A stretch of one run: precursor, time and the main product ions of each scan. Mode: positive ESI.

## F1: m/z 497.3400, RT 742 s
478.6567,100
479.4174,37
185.0827,4

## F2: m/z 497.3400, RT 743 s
478.6782,100
479.3941,26
185.0960,3

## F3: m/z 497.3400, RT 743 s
478.5568,100
479.3174,31
184.0722,29
185.0637,2

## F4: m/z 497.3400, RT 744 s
184.1290,100
479.4094,54
185.0823,6

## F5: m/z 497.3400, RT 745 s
184.0847,100
479.4185,97
185.0729,7

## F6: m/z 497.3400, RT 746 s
478.6512,100
479.3884,25
185.1247,2

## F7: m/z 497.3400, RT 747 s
184.0925,100
479.3590,87
185.0801,8
479.9875,5

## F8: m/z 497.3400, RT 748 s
478.7476,100
479.6655,55
185.1491,3

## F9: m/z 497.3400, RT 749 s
479.3354,100
185.0915,9
480.0007,5
258.1688,3

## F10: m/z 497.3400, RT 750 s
184.1083,100
479.3915,77
185.0808,8
480.0543,3

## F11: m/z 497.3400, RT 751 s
479.4072,100
185.0742,9
258.2133,3

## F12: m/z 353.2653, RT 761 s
322.9983,100
325.2435,55
293.1493,47
320.3165,32
309.2937,31
334.6954,26
310.2665,22
297.3583,21
324.1560,21
341.1326,20
311.0966,18
281.3074,16
336.3291,14
241.2218,12
295.3469,11
314.3050,10
240.2599,9
339.2966,9
278.9895,9
333.2744,8
269.3029,8
251.2896,8
227.1853,8
237.1017,7
217.2739,7
326.1287,7
185.0685,6
318.3955,6

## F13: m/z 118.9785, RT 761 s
88.9720,100
87.0879,22
91.0991,11
105.0552,6
90.0474,3
104.0527,2

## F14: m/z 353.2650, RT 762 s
323.0671,100
293.0269,73
325.1369,53
307.3044,41
320.3021,38
308.3773,38
297.2837,33
336.4071,28
311.1258,26
309.2704,26
294.0138,18
339.1958,17
306.3311,17
310.2841,17
324.2084,15
296.3080,15
267.2891,15
291.0842,14
338.1996,12
327.3886,10
188.1407,10
322.3604,10
254.2083,10
170.1638,9
266.2566,9
213.1857,9
252.2200,9
201.0849,8

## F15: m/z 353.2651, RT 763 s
323.1409,100
292.9321,73
309.1842,69
335.3582,61
320.2678,37
311.1294,34
321.2859,31
325.0186,29
336.3802,28
322.2103,24
294.1910,22
310.3684,21
308.1863,21
324.3215,17
307.2977,16
297.2233,16
217.2502,16
203.1429,12
279.1701,11
315.9160,10
340.9872,10
223.2255,10
269.2189,10
351.3180,10
349.0025,7
229.2143,6
237.1173,5
278.2451,5

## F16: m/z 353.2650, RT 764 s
335.2225,100
293.0424,76
323.1411,61
325.2098,56
320.3831,40
309.2081,38
307.2805,30
310.3754,27
321.3885,25
311.1375,25
297.3072,24
281.3044,19
336.3902,16
324.2985,16
279.0500,15
338.2908,12
241.1947,11
184.1698,11
254.3080,11
201.1767,10
326.0973,10
282.2050,10
269.2204,9
240.1310,9
341.1567,8
195.1525,8
349.4048,8
222.2147,8

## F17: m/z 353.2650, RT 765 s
293.1786,100
322.8032,70
321.3833,53
311.2912,51
309.1614,47
310.3213,45
325.1553,35
294.2845,35
320.3591,31
295.3156,23
336.4160,22
176.1677,22
297.2394,21
324.4026,21
308.3195,20
238.1990,16
338.3378,15
237.0659,15
267.1902,15
280.2389,13
197.0475,12
268.3381,11
312.2869,11
115.1510,10
307.3269,10
223.2783,9
289.9915,9
262.0982,9

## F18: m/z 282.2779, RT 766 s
149.1431,100
191.1963,47
184.2034,46
198.2194,41
137.1807,38
226.2719,37
212.2426,37
142.1635,34
165.2140,32
167.1830,29
181.2342,27
139.1788,25
240.2809,20
209.2603,17
195.2059,16
205.2340,10
272.8718,8
155.1978,7
253.1848,7
179.1776,7
239.2648,7
219.2627,7
220.0609,6
183.1635,5
250.1807,5
141.1788,4

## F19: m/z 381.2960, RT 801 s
335.3367,100
269.1208,56
321.2620,45
348.8290,30
337.3792,30
325.2432,29
291.2319,27
322.2420,25
371.9012,25
319.3558,21
324.2870,20
338.3236,18
345.4101,18
353.3853,17
352.4348,16
210.0933,15
167.1364,14
173.1783,13
339.3960,12
295.0152,11
239.2100,11
293.3638,10
307.2219,9
279.2726,9
193.2153,9
139.0208,8
313.2899,8
189.1291,8

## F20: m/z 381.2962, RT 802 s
349.2382,100
335.3262,70
336.3624,45
372.1782,37
283.3466,33
325.1089,32
269.0761,30
321.1715,28
337.2381,27
210.0432,25
362.7683,22
364.3871,15
353.0802,14
291.2369,13
235.0871,12
227.1780,11
365.3956,11
352.2418,11
121.1281,11
319.2444,10
293.8607,10
371.2148,10
163.1485,10
338.2502,9
344.3617,9
294.7013,9
280.1697,8
279.2238,8

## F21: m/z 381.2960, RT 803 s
349.3894,100
335.3298,94
348.7291,81
321.2809,78
269.0565,75
363.4325,74
336.2793,61
353.3359,33
283.2010,30
364.3601,29
325.1406,24
189.0699,22
210.0802,21
309.3633,21
372.3126,20
245.9438,20
277.1227,17
265.3009,17
350.3748,16
291.2390,16
286.2386,14
235.2238,13
307.2836,12
284.2211,12
358.2285,12
209.2056,12
366.1346,12
320.0219,12

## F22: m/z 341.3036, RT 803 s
285.3463,100
267.3144,28
109.1451,25
123.1324,22
111.1329,16
137.1616,13
151.1478,7
165.2031,5
125.1547,5
309.3077,4
187.1344,4
215.2392,4
201.1858,4
193.1904,3
229.2736,3
103.0872,3
121.1410,3
295.2515,3
323.3849,3
149.1871,3
135.1590,3
179.1824,2
139.1214,2
173.1919,2
97.1084,2

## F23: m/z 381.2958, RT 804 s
349.2170,100
335.3416,81
363.3364,55
338.1510,36
353.3673,32
325.1382,30
345.2077,27
269.1262,26
377.3508,24
268.0980,22
367.2704,20
351.3907,20
349.9390,19
308.1874,18
309.2105,18
302.2231,17
210.0898,16
189.1668,15
321.3409,15
307.2161,13
352.4198,13
306.3696,13
267.2592,12
348.4330,11
235.2097,11
223.0904,10
167.1227,10
279.1180,9

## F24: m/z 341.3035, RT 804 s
123.1577,100
111.1501,76
137.1697,70
249.3096,53
151.1693,37
165.2024,22
125.1546,20
215.2196,20
309.2914,19
201.1930,19
193.1984,17
103.1127,16
153.1632,14
163.1755,12
117.1413,11
173.2262,11
177.2074,11
295.3241,10
121.1488,9
207.2325,5
131.0946,4
325.2002,4
95.1108,4
298.1660,3
296.3588,3
185.2308,3
297.2509,3
199.1322,3

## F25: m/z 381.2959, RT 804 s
363.2614,100
283.2309,47
349.2996,44
365.2999,42
269.0747,29
325.2170,29
336.3419,25
321.2561,24
335.2353,20
350.2787,16
364.1370,16
284.0357,15
291.2640,15
252.2487,14
352.8526,13
378.2310,12
345.3042,11
306.3136,11
167.0427,10
372.7739,9
317.2546,9
161.1911,9
210.0576,9
313.3645,9
305.0761,8
371.7560,7
359.2526,7
337.0987,7

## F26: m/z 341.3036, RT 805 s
109.1399,100
123.1135,80
137.1360,56
151.1201,25
125.1478,19
309.3586,18
201.1747,17
165.1538,17
103.1090,16
187.1260,15
117.1278,13
193.1576,13
135.1229,13
153.1911,12
173.2161,12
229.2576,11
215.1891,11
179.2270,10
295.2318,9
323.3410,8
149.1204,8
247.3001,8
163.1765,8
243.2629,7
177.2110,7
167.1342,7
159.0822,6
207.2643,5

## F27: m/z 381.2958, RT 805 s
349.1606,100
321.2621,81
336.4020,58
283.2942,50
335.3056,41
323.2633,39
363.2490,38
337.2549,36
210.1702,36
351.2552,32
293.2385,28
280.3455,24
362.3396,23
321.8834,22
353.2423,21
267.2570,20
269.1187,20
223.2421,20
250.2273,18
334.3699,17
271.2345,16
349.8396,16
147.1496,13
228.2746,12
332.0476,11
291.2042,11
265.2130,10
372.4449,9

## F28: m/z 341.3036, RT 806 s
137.1722,100
151.1913,63
165.1654,33
309.3763,32
125.1590,31
187.1596,23
229.2263,20
149.1613,20
179.2191,19
295.2768,15
167.1996,14
323.3911,13
159.1916,11
209.2061,6
191.2301,6
195.1785,6
227.2396,6
155.1501,5
101.1002,4
299.3136,4

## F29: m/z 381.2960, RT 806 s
349.3321,100
363.2960,99
335.3406,81
321.3590,77
247.1581,64
325.0718,41
351.2979,33
268.9642,26
336.3340,25
297.2277,24
323.4029,21
235.1131,21
225.0936,20
309.2891,20
301.3551,19
353.3833,18
195.0067,18
167.1926,17
209.1385,17
345.4102,15
145.1387,14
189.0435,14
291.1392,13
223.0716,13
211.2128,12
209.9342,12
276.2760,12
337.2841,11

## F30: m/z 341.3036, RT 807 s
285.3184,100
267.2998,27
123.1218,22
111.1348,16
137.1157,15
249.3100,10
151.1384,7
201.1833,5
125.1348,5
187.1336,4
309.3467,4
215.1846,4
193.1727,3
165.1700,3
135.1465,3
103.1137,3
179.1377,3
149.1283,3
97.1324,3
117.1439,3
173.1748,3
265.3113,2
323.2709,2
177.1654,2
295.2101,2

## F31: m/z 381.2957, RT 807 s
349.3370,100
335.3725,94
321.3439,94
363.3585,88
339.3630,47
345.2897,44
353.1284,41
210.1238,38
325.2334,37
301.2824,32
247.2585,31
235.1414,29
320.2619,29
291.2365,28
237.1272,25
338.6992,25
269.1651,24
334.7071,24
322.3752,21
197.1491,17
222.0475,17
257.1864,16
295.2425,16
251.2419,15
285.2547,14
202.1938,13
159.1020,12
184.0917,12

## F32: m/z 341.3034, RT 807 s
109.1421,100
123.1361,79
137.1368,56
151.1521,31
125.1643,21
201.1644,18
215.2615,17
187.1946,14
179.2149,13
135.1312,11
103.1234,11
173.0663,7
247.3086,7
295.3599,7
177.1744,6
159.1344,6
163.1587,5
121.1496,5
131.1611,5
99.1132,5
191.2112,3
181.2295,3
207.1986,3
185.2017,3
101.0596,3
227.1944,3
325.2122,3
277.3017,3

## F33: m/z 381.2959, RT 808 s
321.3969,100
363.2877,89
335.8980,55
348.7567,54
349.4223,48
336.8211,34
279.3394,26
269.0571,22
325.1012,21
253.3079,20
323.2508,20
265.3170,20
239.2336,16
338.2752,15
301.2763,14
362.3708,14
268.2813,13
305.2234,12
319.1659,12
307.3019,12
339.1913,11
159.1956,11
378.2146,10
266.2698,10
245.2383,10
241.2707,10
147.1373,9
354.2218,9

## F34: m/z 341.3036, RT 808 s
109.1309,100
123.1225,81
111.1484,70
137.1522,54
249.3045,35
151.1727,27
201.1441,18
309.2234,17
165.1793,16
187.1178,14
215.1875,12
173.1000,11
103.1362,10
323.2406,10
179.1830,10
193.1906,9
265.2845,9
135.1122,8
153.1787,8
177.1485,8
295.3134,7
121.1221,6
117.1219,6
167.1351,6
159.1016,6
131.1184,6
107.0936,6
207.2567,5

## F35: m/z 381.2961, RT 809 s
321.2499,100
363.2767,40
336.2625,39
335.3568,37
269.0682,28
210.1341,23
325.1997,22
323.3115,21
349.2955,20
214.1077,15
372.4128,15
337.3986,13
237.2676,12
279.1813,11
307.2753,10
247.2415,10
370.2974,9
339.2143,8
281.2124,8
351.1266,8
297.2957,6
302.7044,6
290.7391,5
166.9809,5
329.2677,5
260.2680,5
125.1200,5
265.2104,5

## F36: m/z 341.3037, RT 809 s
109.1204,100
267.3054,98
123.1378,84
137.1649,52
125.1329,19
215.2133,18
165.1443,16
201.1974,15
187.1287,15
173.1771,12
323.3701,11
179.1923,11
229.2261,11
117.1127,11
103.0970,11
265.2859,10
193.2051,10
247.3114,8
159.0820,8
153.1739,8
295.2238,7
243.2807,7
135.1159,7
167.2104,7
107.1337,7
163.2052,7
139.1617,6
177.1410,5

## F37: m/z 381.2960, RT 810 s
349.2668,100
321.3984,87
336.2258,75
363.2858,70
335.1557,44
269.1221,38
350.3509,37
189.1379,34
362.4050,31
226.1423,19
287.2014,19
323.1862,17
281.2120,16
208.9807,16
253.1404,15
353.3203,15
348.3823,15
366.4074,14
345.2956,14
354.1030,14
255.2665,13
319.6805,13
305.2333,12
223.0238,12
167.1227,12
127.1472,12
280.1343,11
172.1450,10

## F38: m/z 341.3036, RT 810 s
285.3367,100
109.1284,26
267.2927,26
123.1170,22
111.1309,16
137.1322,13
249.3062,10
151.1383,8
215.2052,5
125.1436,5
165.1646,4
201.1082,4
187.2128,4
193.1440,3
103.0854,3
229.1994,3
179.1665,3
173.1182,3
149.1598,3
153.1443,3
117.1096,2

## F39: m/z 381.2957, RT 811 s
349.3556,100
321.2691,94
363.3157,94
335.3425,64
269.0403,52
305.2566,32
353.3476,28
336.3217,25
350.9696,25
345.4186,24
348.3733,23
325.3228,20
350.3359,19
189.1392,17
320.6594,15
297.3007,15
210.0385,14
267.1458,13
293.3140,12
338.2544,12
257.2755,12
324.2395,11
268.0984,8
337.1811,8
154.1053,8
323.3900,8
372.3366,7
175.1803,7

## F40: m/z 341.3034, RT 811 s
109.1405,100
123.1369,80
137.1581,42
249.2931,37
151.1489,27
125.1628,20
201.1724,13
187.1888,11
193.1834,11
149.1765,11
121.0892,11
135.1548,10
179.2162,9
229.2512,9
153.1563,9
309.3384,9
323.3269,9
173.1927,8
163.1434,8
159.2016,7
167.2069,7
243.2633,7
207.1901,6
145.1729,5
191.1712,4
205.1343,3
219.1953,2
141.1412,2

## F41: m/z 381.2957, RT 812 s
321.2328,100
335.2777,94
283.3209,45
363.3647,41
345.2735,33
349.3897,30
281.0537,22
325.2867,20
351.3015,18
280.2382,16
337.2571,16
255.2258,14
322.0418,13
279.3069,12
299.1519,11
323.2428,10
352.3801,9
239.9030,8
161.2052,8
316.3220,8
267.0781,8
338.3591,7
209.1991,7
179.1798,7
295.2549,7
353.3706,7
317.2727,6
170.1794,6

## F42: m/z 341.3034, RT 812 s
123.1395,100
137.1477,46
151.1569,33
201.1788,18
215.2512,18
187.1247,16
165.1867,16
179.1847,15
229.2562,14
309.1971,14
103.1094,13
173.1533,11
167.1578,11
153.1701,11
149.1694,9
159.1332,9
139.1376,9
135.1466,9
243.2471,8
323.3880,8
247.2654,7
195.2140,6
207.2191,6
191.2253,6
295.3621,5
205.2529,5
181.1788,5
277.2961,4

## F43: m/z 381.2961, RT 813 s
321.3936,100
363.1908,59
349.3205,35
335.3228,25
305.3800,24
323.6819,17
210.2376,16
213.2455,16
345.3754,16
372.0907,15
317.7501,15
307.3824,15
239.1721,13
320.1376,13
291.2208,12
365.2462,12
364.0914,11
269.1099,10
189.2042,9
353.2361,8
313.2048,8
308.2288,7
251.1715,7
281.3506,5
294.2847,5
233.1742,4
249.1715,3
324.4022,3

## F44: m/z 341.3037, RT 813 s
109.1135,100
267.2697,97
123.1530,82
111.1378,64
137.1210,58
249.2969,34
151.1298,25
165.1635,20
215.1554,19
201.1313,14
229.2094,13
265.2955,13
193.1613,13
179.1360,12
187.1747,11
153.0946,11
149.1282,11
139.1692,9
323.3830,8
173.1653,8
97.1316,8
121.1199,8
117.1458,7
135.1059,7
167.2001,7
159.1609,7
243.2589,6
163.1818,6

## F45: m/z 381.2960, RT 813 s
321.3191,100
363.2823,50
349.3839,32
269.2627,23
336.3468,17
283.3124,17
306.7937,13
210.0500,13
255.2927,13
309.3375,11
345.3426,11
351.3785,10
280.1472,9
364.2444,9
337.2849,8
209.0188,6
365.3683,6
232.1686,6
339.3706,5
325.1448,5
171.0606,5
157.2043,5
376.4142,5
134.9908,5
281.3495,4
352.3181,4
334.2693,4
265.3112,4

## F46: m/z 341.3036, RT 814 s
109.1435,100
267.3322,92
123.1322,79
137.1401,50
249.2970,40
151.1623,24
201.1852,20
165.1846,19
125.1226,18
215.1995,17
187.1119,14
103.0621,12
173.1136,11
309.3194,11
153.1960,10
265.3107,10
139.1269,10
229.1948,10
179.1957,10
193.1674,9
135.1516,9
167.1794,8
323.3785,8
121.1079,7
207.2139,6
163.2078,6
159.1647,5
295.2521,5

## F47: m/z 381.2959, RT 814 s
363.4333,100
321.3947,83
349.3657,35
336.3885,31
323.3951,21
322.3912,19
283.2616,15
269.1935,14
305.3183,14
371.9384,14
337.2264,14
210.2186,11
293.2019,10
351.4233,9
299.2874,9
173.1559,9
339.4003,8
352.6618,7
350.3785,7
379.4135,7
326.8602,5
167.0469,5
233.2676,5
328.4086,4
250.9365,4
235.1337,4
295.2787,4
310.1811,3

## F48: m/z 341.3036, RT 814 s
285.3508,100
109.1439,27
123.1612,22
111.1418,16
137.1451,14
151.1383,7
187.1375,5
201.1165,5
125.1304,4
215.1933,4
309.3646,4
173.1284,3
135.1326,3
167.0782,3
193.1686,3
103.1070,2
243.2299,2
323.3300,2
139.1588,2
117.1591,2

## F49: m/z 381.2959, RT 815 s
349.2797,100
321.3727,87
335.3918,64
345.3511,44
339.1761,22
337.2324,21
372.3487,20
269.0931,17
322.8778,12
319.2749,10
348.2314,10
303.3463,9
324.2941,8
338.2228,8
350.1315,7
209.0906,7
146.1602,7
306.2874,7
239.1122,7
362.1710,7
222.1698,7
282.1161,7
173.1057,6
147.1300,5
377.3795,5
210.0426,5
300.1908,4
267.3328,4

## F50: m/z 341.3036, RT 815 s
123.1343,100
137.1460,57
249.2957,39
151.1699,32
215.1876,20
201.1165,18
187.1782,18
229.2276,17
309.2992,16
165.2064,16
139.1724,13
323.3748,13
135.1274,12
149.1891,12
173.1398,12
243.3014,11
193.2128,11
159.1269,9
121.1015,9
117.0939,6
107.1262,6
277.3127,6
191.2321,6
295.3045,5
207.1254,5
131.1580,5
185.1844,4
195.1903,4

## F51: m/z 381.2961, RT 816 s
335.3814,100
363.4054,94
349.3826,84
372.3721,48
210.2207,34
364.0572,32
265.2888,32
291.3061,30
269.2873,30
350.9855,28
345.2816,24
350.2846,21
225.0989,17
317.3185,17
339.2497,17
247.2316,15
297.2891,14
256.1192,13
366.0604,12
323.3038,11
371.6518,11
279.2594,11
322.0950,11
184.1992,10
348.3973,9
235.2207,9
142.9422,9
163.1481,9

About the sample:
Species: Homo sapiens
Mass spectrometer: LTQ Orbitrap Velos (Thermo Scientific)
Sample: material: maternal plasma
Study: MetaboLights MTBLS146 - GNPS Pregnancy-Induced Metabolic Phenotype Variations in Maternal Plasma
